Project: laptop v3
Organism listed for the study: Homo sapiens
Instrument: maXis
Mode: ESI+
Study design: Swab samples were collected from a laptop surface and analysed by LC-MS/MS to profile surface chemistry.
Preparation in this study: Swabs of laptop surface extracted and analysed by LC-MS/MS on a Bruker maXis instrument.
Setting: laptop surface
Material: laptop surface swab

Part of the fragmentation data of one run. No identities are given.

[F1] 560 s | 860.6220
173.1582 742
226.9479 506
265.9609 999
721.5787 506
792.5960 884
793.6028 891
857.6473 560
857.6886 662
858.6616 810
860.6271 608

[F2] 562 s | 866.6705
158.9635 273
197.9726 314
226.9515 901
430.9262 298
553.3460 285
604.0648 277
605.4291 249
613.3853 404
831.1241 453
866.6708 999

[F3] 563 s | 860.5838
158.9636 210
226.9516 406
265.9621 201
298.9322 151
792.5957 999
793.5999 510
794.6045 216
795.5908 153
857.6713 239
858.6694 327

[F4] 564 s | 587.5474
228.1406 195
233.0809 195
244.9404 187
249.9483 168
268.9713 183
275.1559 326
334.2238 176
366.1392 168
543.5125 191
587.5502 999

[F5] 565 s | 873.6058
226.9498 438
265.9633 204
362.9224 163
364.9226 111
430.9113 136
469.9222 122
566.8943 125
870.6567 151
871.6481 136
873.6155 999

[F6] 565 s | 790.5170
158.9633 171
226.9516 174
265.9612 167
362.9271 104
756.5270 999
757.0283 644
757.5317 431
758.0243 216
758.5403 141
788.5735 141

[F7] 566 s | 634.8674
90.9731 146
129.9863 185
158.9646 475
158.9926 144
168.8184 146
226.9521 999
305.1411 144
327.2194 149
375.2584 175
602.3867 139

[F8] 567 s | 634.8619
158.9648 592
159.9649 100
226.9523 999
327.2346 116
362.9320 114
567.3484 104
589.3890 106
589.7386 112
590.9058 106
618.4584 108

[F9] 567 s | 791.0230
226.9517 444
756.5261 999
757.0284 817
757.5337 597
758.0237 248
758.0565 239
758.5515 155
759.0309 174
767.5159 155
787.5643 150

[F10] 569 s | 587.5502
175.1510 207
197.9802 267
317.2109 230
345.2805 212
363.8777 235
381.1474 221
544.4070 221
574.5063 262
584.8883 212
587.5501 999

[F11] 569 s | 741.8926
129.9845 228
158.9657 167
185.1358 160
226.9538 999
265.9632 461
362.9267 295
401.9397 155
430.9066 167
469.9270 223
738.8309 189

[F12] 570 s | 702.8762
129.9859 106
158.9648 444
177.9861 92
226.9522 999
226.9882 146
227.9602 115
230.9682 86
362.9316 268
363.2556 97
391.2605 114

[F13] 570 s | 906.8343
226.9531 999
362.9262 804
430.9179 979
498.9005 675
566.8901 391
634.8733 334
770.8507 282
872.6201 472
873.1183 396
873.6072 534

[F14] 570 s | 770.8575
158.9653 287
226.9523 999
262.2559 136
265.9648 145
362.9256 730
430.9171 363
498.9017 208
566.8880 125
572.5565 135
634.8906 149

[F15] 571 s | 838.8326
158.9670 182
226.9512 758
227.9577 129
362.9256 999
430.9111 732
431.9175 224
432.9185 135
566.8920 293
634.8739 154
635.8832 140

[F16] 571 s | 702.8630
90.9776 92
158.9638 563
226.9512 999
227.9549 140
275.1710 87
294.9412 128
362.9302 178
365.1427 114
430.9151 130
657.6422 98

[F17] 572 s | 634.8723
90.9799 71
147.0766 71
158.9644 286
226.9513 999
230.9339 80
294.9388 110
332.1990 77
337.1026 101
524.8775 74
632.1368 78

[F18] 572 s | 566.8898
77.9744 146
129.9851 123
158.9632 574
159.0104 123
162.9944 128
226.9539 999
282.2782 288
299.2959 137
310.3062 288
327.3529 131

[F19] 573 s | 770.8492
90.9966 99
158.9626 715
226.9531 999
262.2505 193
294.9381 154
362.9285 154
430.9139 172
485.2884 97
573.5562 130
747.5250 134

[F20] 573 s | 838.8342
90.9738 78
158.9625 320
226.9509 999
227.9564 153
294.9326 81
362.9243 309
430.9120 191
498.8943 110
802.0742 61
803.9133 63

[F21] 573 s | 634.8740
91.9799 99
158.9639 510
226.9523 999
227.9521 109
228.9566 145
362.9257 165
363.9541 92
631.9095 99
632.4395 103
633.3149 109

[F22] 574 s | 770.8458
108.1444 53
158.9634 419
226.9509 999
237.9875 63
294.9395 180
362.9285 169
425.8903 53
430.9115 200
487.3174 59
564.0626 58

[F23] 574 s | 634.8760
90.9739 155
129.9890 103
142.9429 101
158.9638 891
205.9128 121
226.9510 999
227.9586 103
310.8283 105
362.9232 307
430.9136 114

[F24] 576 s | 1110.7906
226.9506 913
362.9231 759
430.9110 778
498.9046 352
566.8918 999
634.8748 541
702.8661 505
838.8357 479
906.8202 505
1042.7878 343

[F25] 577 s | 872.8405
158.9664 357
226.9525 999
294.9409 213
362.9263 478
430.9176 433
498.9030 349
634.8743 238
702.8654 222
770.8549 188
838.8361 215

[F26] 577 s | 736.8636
158.9654 208
226.9533 999
227.9592 96
294.9430 91
362.9280 436
430.9161 405
498.9031 135
566.8981 224
634.8802 96
734.5464 91

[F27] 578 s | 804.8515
158.9652 315
226.9534 999
227.9573 74
294.9423 114
362.9337 398
430.9163 473
498.9057 129
566.8955 145
634.8789 206
702.8704 145

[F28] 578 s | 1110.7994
158.9656 269
226.9529 999
362.9311 635
430.9166 584
498.9021 274
566.8966 375
634.8811 267
702.8675 325
770.8539 230
974.8301 232

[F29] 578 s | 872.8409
158.9670 125
226.9528 999
294.9380 104
362.9289 346
430.9152 374
498.9038 270
566.8912 157
634.8834 104
702.8710 224
770.8508 87

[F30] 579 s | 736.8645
158.9645 172
226.9534 999
294.9392 101
362.9291 395
430.9160 500
431.9155 61
498.9041 274
566.8933 126
634.8749 84
702.8687 143

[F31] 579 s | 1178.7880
158.9668 269
226.9523 999
362.9298 300
498.9039 201
566.8857 261
634.8837 279
702.8738 227
770.8447 311
906.8311 485
974.8248 227

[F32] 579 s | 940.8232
158.9643 247
226.9513 999
227.9539 125
362.9239 340
430.9138 619
498.9001 221
566.8907 208
770.8578 150
838.8372 101
906.8322 139

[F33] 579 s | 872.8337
158.9662 417
226.9524 999
294.9360 143
362.9253 382
430.9105 761
498.9015 221
566.8908 385
634.8981 138
702.8789 199
838.8267 133

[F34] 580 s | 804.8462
158.9641 190
226.9531 999
294.9435 196
362.9268 533
430.9132 490
431.9231 122
498.9023 202
566.8918 236
634.8621 148
702.8604 130

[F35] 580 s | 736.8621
158.9660 260
226.9524 999
362.9301 454
430.9144 346
431.9174 94
498.9043 210
499.9202 129
566.8894 189
634.8774 144
702.8626 152

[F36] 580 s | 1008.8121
119.0008 206
226.9530 999
265.9556 232
294.9342 270
362.9264 535
430.9125 494
498.8996 359
634.8890 296
904.8354 210
906.8199 232

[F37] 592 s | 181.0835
95.9720 396
97.9695 999
100.9307 275
113.9635 423
115.9787 148
122.0898 140
139.9670 145
140.9511 130
141.9618 418
142.9309 145
